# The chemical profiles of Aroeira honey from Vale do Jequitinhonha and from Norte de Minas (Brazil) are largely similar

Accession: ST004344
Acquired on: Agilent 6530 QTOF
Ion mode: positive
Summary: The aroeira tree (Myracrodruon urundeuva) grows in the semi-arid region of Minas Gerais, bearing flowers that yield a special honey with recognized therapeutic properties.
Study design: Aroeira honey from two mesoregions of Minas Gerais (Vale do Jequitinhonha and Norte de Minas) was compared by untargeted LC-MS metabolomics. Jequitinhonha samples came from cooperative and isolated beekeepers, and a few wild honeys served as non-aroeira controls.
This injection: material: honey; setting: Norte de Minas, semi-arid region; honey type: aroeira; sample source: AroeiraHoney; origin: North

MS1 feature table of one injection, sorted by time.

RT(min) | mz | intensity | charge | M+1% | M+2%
8.59 | 157.002 | 1.2e3 | - | - | -
8.60 | 159.091 | 3.3e3 | - | - | -
8.60 | 315.136 | 2.2e3 | - | - | -
8.60 | 120.045 | 1.4e3 | - | - | -
8.60 | 441.800 | 1.1e3 | - | - | -
8.60 | 190.123 | 4.7e3 | 1 | 20 | -
8.60 | 132.081 | 3.5e3 | - | - | -
8.60 | 118.065 | 2.5e3 | - | - | -
8.60 | 170.061 | 1.9e3 | - | - | -
8.60 | 247.108 | 1.9e3 | - | - | -
8.60 | 435.176 | 1.5e3 | - | - | -
8.60 | 138.965 | 1.3e3 | - | - | -
8.61 | 143.072 | 1.9e3 | - | - | -
8.61 | 133.928 | 1.8e3 | - | - | -
8.62 | 375.155 | 4.8e3 | 1 | 28 | -
8.62 | 373.183 | 3.9e3 | - | - | -
8.62 | 121.085 | 1.3e3 | - | - | -
8.62 | 349.094 | 1.3e3 | - | - | -
8.63 | 126.948 | 1.3e3 | - | - | -
8.63 | 123.115 | 1.2e3 | - | - | -
8.63 | 303.140 | 1.2e3 | - | - | -
8.63 | 152.904 | 1.1e3 | - | - | -
8.65 | 365.135 | 2.9e3 | - | - | -
8.65 | 149.060 | 1.9e3 | - | - | -
8.66 | 429.166 | 4.2e3 | - | - | -
8.66 | 275.049 | 2.5e3 | - | - | -
8.66 | 429.210 | 1.8e3 | - | - | -
8.66 | 151.074 | 1.2e3 | - | - | -
8.66 | 414.156 | 5.4e3 | 1 | 35 | -
8.66 | 100.957 | 1.9e3 | - | - | -
8.66 | 340.167 | 1.9e3 | - | - | -
8.66 | 244.098 | 1.9e3 | - | - | -
8.66 | 297.093 | 1.4e3 | - | - | -
8.66 | 139.075 | 1.2e3 | - | - | -
8.67 | 406.139 | 2.0e3 | - | - | -
8.67 | 347.124 | 1.8e3 | - | - | -
8.67 | 415.094 | 1.2e3 | - | - | -
8.67 | 382.151 | 1.1e3 | - | - | -
8.68 | 389.175 | 3.7e3 | 1 | 26 | -
8.68 | 280.147 | 2.9e3 | - | - | -
8.68 | 122.968 | 1.1e3 | - | - | -
8.69 | 393.294 | 1.6e3 | - | - | -
8.69 | 404.159 | 1.4e3 | - | - | -
8.69 | 293.148 | 1.3e3 | - | - | -
8.70 | 403.151 | 4.8e3 | - | - | -
8.70 | 241.944 | 2.2e3 | - | - | -
8.70 | 267.121 | 1.3e3 | - | - | -
8.70 | 365.106 | 1.2e3 | - | - | -
8.71 | 275.147 | 4.9e3 | 1 | 20 | -
8.71 | 256.108 | 1.7e3 | - | - | -
8.71 | 137.964 | 1.2e3 | - | - | -
8.71 | 527.190 | 1.2e3 | - | - | -
8.71 | 283.107 | 1.1e3 | - | - | -
8.72 | 118.087 | 3.0e3 | - | - | -
8.72 | 409.140 | 2.2e3 | - | - | -
8.72 | 320.187 | 1.7e3 | - | - | -
8.73 | 433.188 | 1.4e3 | - | - | -
8.73 | 186.149 | 1.3e3 | - | - | -
8.73 | 408.167 | 1.3e3 | - | - | -
8.74 | 126.969 | 1.4e3 | - | - | -
8.74 | 186.152 | 1.2e3 | - | - | -
8.75 | 259.108 | 4.9e3 | - | - | -
8.75 | 211.086 | 2.1e3 | - | - | -
8.75 | 398.145 | 2.0e3 | - | - | -
8.75 | 394.148 | 1.2e3 | - | - | -
8.75 | 152.902 | 1.2e3 | - | - | -
8.76 | 106.066 | 4.6e3 | - | - | -
8.76 | 271.110 | 2.1e3 | - | - | -
8.76 | 224.091 | 1.4e3 | - | - | -
8.76 | 408.161 | 1.3e3 | - | - | -
8.76 | 265.023 | 1.3e3 | - | - | -
8.77 | 350.125 | 2.1e3 | - | - | -
8.77 | 161.060 | 1.8e3 | - | - | -
8.77 | 359.161 | 1.4e3 | - | - | -
8.77 | 105.033 | 1.4e3 | - | - | -
8.77 | 376.178 | 1.1e3 | - | - | -
8.77 | 136.112 | 1.1e3 | - | - | -
8.77 | 473.156 | 1.9e3 | - | - | -
8.77 | 279.112 | 1.9e3 | - | - | -
8.77 | 263.138 | 1.4e3 | - | - | -
8.77 | 375.118 | 1.2e3 | - | - | -
8.77 | 522.188 | 1.2e3 | - | - | -
8.78 | 155.155 | 2.9e3 | - | - | -
8.78 | 244.944 | 1.3e3 | - | - | -
8.78 | 310.131 | 1.2e3 | - | - | -
8.79 | 499.142 | 3.6e3 | 1 | 29 | -
8.79 | 447.178 | 1.8e3 | - | - | -
8.79 | 309.067 | 1.4e3 | - | - | -
8.79 | 355.070 | 1.3e3 | - | - | -
8.79 | 317.114 | 1.2e3 | - | - | -
8.80 | 188.071 | 5.1e3 | 1 | 19 | -
8.80 | 102.055 | 2.3e3 | - | - | -
8.80 | 225.110 | 1.7e3 | - | - | -
8.80 | 261.128 | 1.3e3 | - | - | -
8.80 | 333.147 | 1.2e3 | - | - | -
8.80 | 222.150 | 1.1e3 | - | - | -
8.81 | 233.129 | 1.6e3 | - | - | -
8.81 | 299.103 | 1.2e3 | - | - | -
8.82 | 347.125 | 1.9e3 | - | - | -
8.82 | 167.034 | 1.4e3 | - | - | -
